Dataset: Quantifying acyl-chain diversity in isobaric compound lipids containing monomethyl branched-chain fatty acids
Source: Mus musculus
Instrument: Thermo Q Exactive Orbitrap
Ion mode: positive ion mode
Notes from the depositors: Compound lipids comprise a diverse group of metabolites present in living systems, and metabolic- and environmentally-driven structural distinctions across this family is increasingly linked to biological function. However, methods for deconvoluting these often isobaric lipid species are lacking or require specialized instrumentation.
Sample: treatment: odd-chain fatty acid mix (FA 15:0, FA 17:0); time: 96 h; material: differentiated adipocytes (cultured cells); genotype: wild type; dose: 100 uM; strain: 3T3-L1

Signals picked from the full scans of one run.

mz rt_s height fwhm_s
862.786 68 2.4e6 3
520.509 68 1.9e6 3
796.738 68 1.8e6 3
758.570 68 1.7e6 3
734.569 68 1.6e6 3
808.739 68 1.6e6 3
565.567 68 1.5e6 3
537.536 68 1.2e6 3
746.570 68 1.1e6 3
806.724 68 1.1e6 3
788.617 68 9.8e5 3
786.602 68 9.2e5 3
829.798 68 8.4e5 3
782.570 68 8.2e5 3
790.692 68 8.1e5 3
766.692 68 8.1e5 3
825.694 68 8.0e5 8
549.488 68 7.7e5 3
810.754 68 7.6e5 3
827.710 68 7.4e5 8
730.539 68 7.2e5 3
748.584 68 7.2e5 3
593.598 68 6.9e5 3
827.782 68 6.8e5 3
703.575 68 6.7e5 3
857.829 68 6.0e5 3
853.726 68 5.8e5 8
774.601 68 5.7e5 3
855.813 68 5.7e5 5
764.677 68 5.4e5 3
844.740 68 5.3e5 3
810.601 68 5.3e5 3
784.585 68 5.1e5 3
872.770 68 4.9e5 5
832.740 68 4.8e5 3
860.770 68 4.6e5 3
780.708 68 4.3e5 3
654.567 68 4.2e5 3
841.668 68 4.1e5 8
577.519 68 4.1e5 3
551.504 68 4.1e5 3
780.554 68 4.0e5 3
855.740 68 3.8e5 8
768.706 68 3.6e5 3
808.586 68 3.6e5 3
547.472 68 3.6e5 3
823.680 68 3.5e5 8
682.598 68 3.4e5 3
870.756 68 3.2e5 3
851.712 68 3.0e5 8
896.770 68 2.8e5 3
900.801 68 2.8e5 3
876.801 71 3.1e6 2
792.708 71 2.5e6 2
734.569 71 2.2e6 2
834.755 71 2.2e6 2
758.570 71 2.1e6 2
874.786 71 1.9e6 2
862.786 71 1.8e6 2
520.509 71 1.5e6 2
808.739 71 1.4e6 2
796.738 71 1.4e6 2
746.569 71 1.3e6 2
865.805 71 1.2e6 2
786.601 71 1.2e6 2
788.616 71 1.2e6 2
782.569 71 1.1e6 2
565.567 71 1.1e6 2
730.539 71 9.7e5 2
748.584 71 9.0e5 2
806.724 71 8.9e5 2
703.575 71 8.4e5 2
774.600 71 8.0e5 2
537.536 71 7.3e5 2
766.692 71 6.6e5 2
810.601 71 6.5e5 2
829.798 71 6.5e5 2
784.585 71 6.3e5 2
810.753 71 6.1e5 2
902.817 71 5.9e5 2
827.782 71 5.8e5 2
790.692 71 5.8e5 2
549.488 71 5.5e5 2
808.586 71 5.4e5 2
780.554 71 5.0e5 2
832.739 71 4.5e5 2
857.829 71 4.5e5 2
855.813 71 4.5e5 2
593.598 71 4.4e5 2
844.740 71 4.1e5 2
764.676 71 4.0e5 2
872.770 71 3.8e5 2
638.656 71 3.7e5 2
780.708 71 3.6e5 2
577.519 71 3.5e5 2
768.706 71 3.3e5 2
756.554 71 3.2e5 2
720.553 71 3.1e5 2
812.616 71 3.1e5 2
754.537 71 3.0e5 2
547.472 71 2.9e5 2
666.687 71 2.9e5 2
682.598 71 2.9e5 2
551.504 71 2.8e5 2
732.554 74 2.9e6 2
760.585 74 2.2e6 2
758.570 74 1.2e6 2
782.570 74 6.0e5 2
786.601 74 5.1e5 2
788.616 74 4.6e5 2
703.575 74 4.5e5 2
520.509 74 3.7e5 3
827.710 74 3.4e5 3
825.695 74 3.4e5 3
747.573 74 3.3e5 2
762.594 74 3.2e5 2
780.554 74 2.9e5 2
808.586 74 2.8e5 2
876.801 75 2.0e6 2
846.755 75 1.9e6 2
836.770 75 1.8e6 2
818.724 75 1.6e6 2
794.723 75 1.4e6 2
864.801 75 1.4e6 2
878.816 75 1.2e6 3
834.755 75 1.2e6 2
874.786 75 1.1e6 2
862.786 75 1.1e6 2
792.708 75 1.0e6 2
838.784 75 8.2e5 2
808.739 75 6.7e5 2
796.738 75 6.4e5 2
890.818 75 5.0e5 2
904.832 75 4.7e5 2
892.833 75 4.2e5 3
806.724 75 3.9e5 2
810.754 75 3.7e5 2
902.818 75 3.7e5 2
829.798 75 3.6e5 2
549.488 75 3.1e5 2
766.692 75 2.8e5 2
758.570 78 2.5e6 2
734.568 78 2.1e6 2
782.569 78 1.4e6 2
746.570 78 1.2e6 2
730.539 78 1.1e6 2
786.601 78 1.1e6 2
788.616 78 9.7e5 2
703.575 78 8.5e5 2
780.554 78 7.4e5 2
784.585 78 6.9e5 2
748.584 78 6.2e5 2
810.601 78 5.9e5 2
808.586 78 5.8e5 2
754.537 78 5.5e5 2
774.601 78 5.2e5 2
756.554 78 4.1e5 2
496.340 78 3.8e5 2
741.614 78 3.7e5 2
739.599 78 3.2e5 2
706.539 78 3.1e5 2
720.554 78 3.1e5 2
806.570 78 3.0e5 2
718.539 78 2.8e5 2
732.555 82 1.1e6 1
760.586 82 9.5e5 1
758.570 82 4.5e5 1
734.569 82 4.1e5 1
732.554 87 2.6e6 2
760.585 87 2.4e6 1
758.570 87 1.1e6 2
734.569 87 1.1e6 1
746.570 87 6.3e5 2
788.617 87 5.9e5 1
786.602 87 5.6e5 1
782.570 87 5.4e5 2
748.585 87 3.8e5 2
703.575 87 3.3e5 2
784.585 87 3.3e5 2
774.601 87 3.2e5 2
810.601 87 3.2e5 2
730.539 88 4.5e5 2
760.586 102 6.9e5 1
732.555 102 6.9e5 1
758.571 102 3.0e5 1
734.570 102 2.8e5 1
788.615 107 2.6e6 1
786.600 107 2.6e6 1
746.570 107 2.5e6 1
782.569 107 2.3e6 1
730.540 107 2.0e6 1
748.584 107 2.0e6 1
784.584 107 1.4e6 2
810.599 107 1.4e6 2
774.600 107 1.4e6 2
703.575 107 1.3e6 1
780.553 107 1.0e6 2
808.585 107 9.8e5 2
634.453 107 7.9e5 1
590.426 107 6.7e5 1
678.479 107 6.6e5 1
756.554 107 6.4e5 2
546.400 107 5.5e5 1
722.506 107 5.4e5 1
537.535 107 4.8e5 2
565.567 107 4.3e5 1
766.532 107 3.9e5 1
368.425 107 3.9e5 1
502.374 107 3.4e5 1
822.755 107 3.3e5 2
820.739 107 3.2e5 2
332.331 107 3.2e5 2
732.555 111 1.7e6 1
760.586 111 1.6e6 1
734.570 111 6.9e5 1
758.571 111 6.5e5 1
746.570 111 3.9e5 1
782.570 111 3.7e5 1
788.617 111 3.6e5 1
786.602 111 3.6e5 1
748.586 111 2.8e5 1
730.540 111 2.8e5 1
288.922 143 4.9e5 6
226.951 145 5.5e5 16
239.149 149 9.3e5 16
388.254 149 7.8e5 16
432.280 149 7.1e5 15
344.228 149 5.8e5 16
476.306 149 5.4e5 15
320.295 149 3.3e5 15
520.333 149 3.3e5 16
416.285 149 3.2e5 15
504.301 149 3.1e5 15
300.201 149 3.1e5 16
820.739 149 3.1e5 2
518.353 149 3.0e5 14
325.225 150 5.7e5 24
474.327 150 4.1e5 13
328.233 150 3.6e5 14
283.175 150 7.2e5 16
372.259 150 3.9e5 15
327.201 150 3.6e5 15
241.203 151 2.9e6 10
430.301 151 5.9e5 13
311.206 151 4.5e5 13
576.395 151 3.3e5 12
481.400 151 9.3e5 9
342.264 151 2.8e5 14
386.275 154 6.5e5 14
532.369 154 4.6e5 13
325.227 154 4.4e5 6
267.180 154 5.2e5 13
342.248 154 4.0e5 10
245.136 154 3.5e5 9
289.162 154 2.8e5 11
303.177 156 3.1e5 9
353.145 156 3.1e5 15
822.754 156 2.8e5 2
820.739 156 2.8e5 2
281.195 159 6.8e5 13
546.384 160 1.2e6 5
400.290 160 1.2e6 6
348.326 160 1.0e6 9
444.316 160 9.5e5 12
590.410 160 7.6e5 9
488.343 160 6.2e5 11
559.391 161 1.9e6 4
603.417 161 1.8e6 4
502.358 161 1.7e6 5
458.332 161 1.7e6 6
683.473 161 1.7e6 4
610.426 161 1.6e6 5
604.426 161 1.5e6 4
581.405 161 1.4e6 4
654.452 161 1.4e6 4
739.511 161 1.3e6 6
706.494 161 1.3e6 5
724.836 161 1.3e6 8
530.371 161 1.3e6 3
648.452 161 1.3e6 5
339.237 161 1.2e6 5
808.560 161 1.1e6 5
661.962 161 1.1e6 5
625.431 161 1.1e6 4
508.358 161 1.0e6 3
750.520 161 1.0e6 4
785.541 161 9.7e5 3
727.499 161 9.4e5 3
756.520 161 9.4e5 4
593.084 161 9.1e5 11
552.384 161 9.1e5 3
705.988 161 9.0e5 3
642.115 161 8.6e5 8
638.943 161 8.5e5 4
692.479 161 8.3e5 3
656.790 161 8.2e5 7
650.201 161 8.2e5 3
735.010 161 8.1e5 4
698.478 161 8.0e5 3
739.842 161 7.8e5 5
486.345 161 7.7e5 3
622.764 161 7.7e5 3
635.442 161 7.6e5 8
574.398 161 7.6e5 3
271.151 161 7.5e5 8
479.337 161 7.4e5 3
356.264 161 7.3e5 8
632.941 161 7.2e5 4
635.690 161 7.2e5 3
608.092 161 6.9e5 7
852.588 161 6.8e5 3
457.324 161 6.8e5 3
676.967 161 6.7e5 3
588.915 161 6.6e5 3
559.894 161 6.5e5 3
794.546 161 6.4e5 3
693.481 161 6.2e5 3
501.350 161 6.2e5 3
610.175 161 6.1e5 4
800.548 161 6.1e5 3
664.960 161 5.7e5 4
829.568 161 5.6e5 3
771.528 161 5.5e5 3
384.258 161 5.4e5 3
750.015 161 5.2e5 3
428.285 161 4.9e5 3
661.459 162 3.1e6 5
588.413 162 2.0e6 7
714.498 162 1.8e6 10
729.505 162 1.7e6 7
680.476 162 1.7e6 10
695.483 162 1.7e6 7
639.447 162 1.5e6 6
744.181 162 1.5e6 6
631.777 162 1.5e6 10
710.159 162 1.4e6 7
777.871 162 1.4e6 7
712.494 162 1.4e6 5
560.400 162 1.4e6 6
782.541 162 1.3e6 8
566.400 162 1.3e6 6
816.564 162 1.2e6 7
811.894 162 1.1e6 7
515.365 162 1.1e6 5
627.439 162 1.1e6 10
612.426 162 1.1e6 5
909.629 162 1.1e6 10
676.138 162 1.1e6 8
414.305 162 1.1e6 10
814.563 162 1.0e6 5
597.751 162 9.3e5 5
613.428 162 9.2e5 8
537.379 162 9.2e5 5
544.387 162 9.1e5 10
657.456 162 9.1e5 5
690.983 162 8.8e5 5
837.078 162 8.7e5 6
599.167 162 8.7e5 3
661.793 162 8.6e5 6
841.246 162 8.5e5 6
710.491 162 8.4e5 6
602.671 162 8.3e5 4
591.414 162 8.2e5 8
587.910 162 8.1e5 5
617.936 162 8.0e5 9
725.168 162 7.9e5 7
860.924 162 7.8e5 3
624.684 162 7.7e5 3
679.470 162 7.5e5 3
578.403 162 7.5e5 4
598.919 162 7.4e5 6
989.683 162 7.3e5 10
631.939 162 7.3e5 4
584.408 162 7.1e5 7
764.030 162 7.1e5 3
639.194 162 7.0e5 3
653.953 162 6.9e5 3
563.728 162 6.9e5 3
642.697 162 6.7e5 4
613.678 162 6.7e5 6
961.161 162 6.6e5 9
642.946 162 6.6e5 7
865.927 162 6.5e5 3
295.211 162 6.4e5 10
875.268 162 6.4e5 5
885.273 162 6.2e5 4
588.160 162 6.2e5 5
664.711 162 6.2e5 3
910.124 162 6.0e5 3
486.327 162 6.0e5 3
1011.696 162 5.9e5 10
858.591 162 5.9e5 5
682.972 162 5.8e5 3
661.207 162 5.7e5 3
442.301 162 5.6e5 4
660.957 162 5.5e5 4
983.174 162 5.4e5 4
464.332 162 5.3e5 3
576.906 162 5.3e5 7
657.704 162 5.3e5 3
